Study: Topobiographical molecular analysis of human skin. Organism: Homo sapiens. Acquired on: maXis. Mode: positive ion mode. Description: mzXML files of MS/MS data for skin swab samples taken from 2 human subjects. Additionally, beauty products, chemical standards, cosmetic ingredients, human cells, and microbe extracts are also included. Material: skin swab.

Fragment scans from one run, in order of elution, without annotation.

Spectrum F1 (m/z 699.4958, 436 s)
Ion m/z  intensity
377.1948  100
177.0892  95
163.0744  38
105.0318  37
378.1952  18
101.0579  13
241.2471  13
123.0420  12
286.2805  12
343.1512  11
161.1185  11
285.2791  11
305.1351  11
365.1294  11
111.0425  11
133.0862  10
329.2980  10
355.1567  10

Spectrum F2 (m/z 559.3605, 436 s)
Ion m/z  intensity
341.2659  100
273.1691  51
401.2128  50
327.2494  38
415.2290  38
201.1098  34
541.3691  34
402.2248  18
111.0426  16
129.0527  16
261.1105  14
329.1562  14
177.0881  13
185.1104  12
215.1249  12
255.1954  11
123.0469  10
287.1830  10

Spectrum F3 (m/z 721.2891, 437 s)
Ion m/z  intensity
177.0885  100
105.0311  86
178.0947  66
365.1292  63
718.5689  62
717.5464  54
187.1483  52
251.0431  49
337.1008  42
150.0661  36
718.3674  34
123.0580  33
265.1616  33
243.1480  31
89.0595  30
294.1981  30
235.1331  29
341.1168  29

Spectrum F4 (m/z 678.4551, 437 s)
Ion m/z  intensity
337.1017  100
365.1337  67
366.1373  18
674.5344  12
283.2656  8
675.5353  8
108.0894  6
184.0363  6
366.8667  6
659.4393  6
338.1016  6
370.1260  6
294.9625  6
337.2247  6
231.0506  5
329.2079  5
344.9611  5
422.2346  5

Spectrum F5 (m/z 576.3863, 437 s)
Ion m/z  intensity
341.2675  100
273.1689  92
401.2157  66
541.3719  62
559.3818  61
342.2689  41
560.3883  31
415.2302  29
111.0421  28
201.1105  24
101.0574  21
542.3740  18
402.2183  18
129.0529  17
327.2515  16
274.1708  15
359.2742  14
337.1039  12

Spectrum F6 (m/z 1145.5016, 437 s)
Ion m/z  intensity
201.1122  100
177.0892  95
581.3598  71
1142.4541  63
583.3791  62
1141.6057  58
799.3879  51
1143.8412  43
105.0316  38
227.0607  38
313.2139  38
677.3364  38
892.6724  38
551.3746  37
323.1755  35
379.6842  35
506.7292  35
583.3493  35

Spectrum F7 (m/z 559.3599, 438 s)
Ion m/z  intensity
341.2662  100
327.2502  50
273.1675  46
415.2287  43
401.2139  40
111.0421  38
255.1941  36
541.3681  34
215.1266  27
129.0513  24
342.2698  23
201.1091  22
101.0576  22
274.1706  18
287.1840  17
542.3724  17
328.2569  16
345.2617  13

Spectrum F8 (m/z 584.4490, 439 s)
Ion m/z  intensity
567.4442  100
568.4488  32
581.3639  26
582.3683  21
371.2243  17
285.2758  12
133.0845  12
177.1099  10
329.3022  10
221.1363  7
569.4498  6
265.1650  5

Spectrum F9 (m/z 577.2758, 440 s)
Ion m/z  intensity
341.2667  100
177.0898  94
273.1675  67
541.3705  50
105.0313  39
559.3811  38
111.0417  32
401.2138  25
560.3871  23
342.2685  22
542.3779  21
201.1095  20
101.0568  17
129.0530  16
415.2282  15
178.0914  12
402.2122  11
183.1003  9

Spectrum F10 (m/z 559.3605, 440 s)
Ion m/z  intensity
341.2661  100
273.1667  75
401.2147  61
541.3693  36
111.0428  23
342.2676  22
129.0525  22
201.1108  20
274.1706  14
101.0578  14
327.2506  14
542.3740  11
415.2278  11
359.2693  10
269.2078  9
402.2209  9
255.1932  8
429.2446  6

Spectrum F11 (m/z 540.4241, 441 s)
Ion m/z  intensity
523.4188  100
524.4222  29
327.1990  16
285.2766  11
177.1107  9
133.0832  9
329.3013  7
525.4245  6
221.1361  5

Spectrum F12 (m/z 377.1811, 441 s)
Ion m/z  intensity
250.0829  100
375.2049  80
251.0444  72
177.0885  59
232.0735  37
203.0725  34
204.0777  34
251.0833  30
105.0331  26
252.0489  13
177.0656  13
178.0910  11
176.0587  11
331.2562  10
290.1674  10
152.0583  9
175.9626  9
129.0531  9
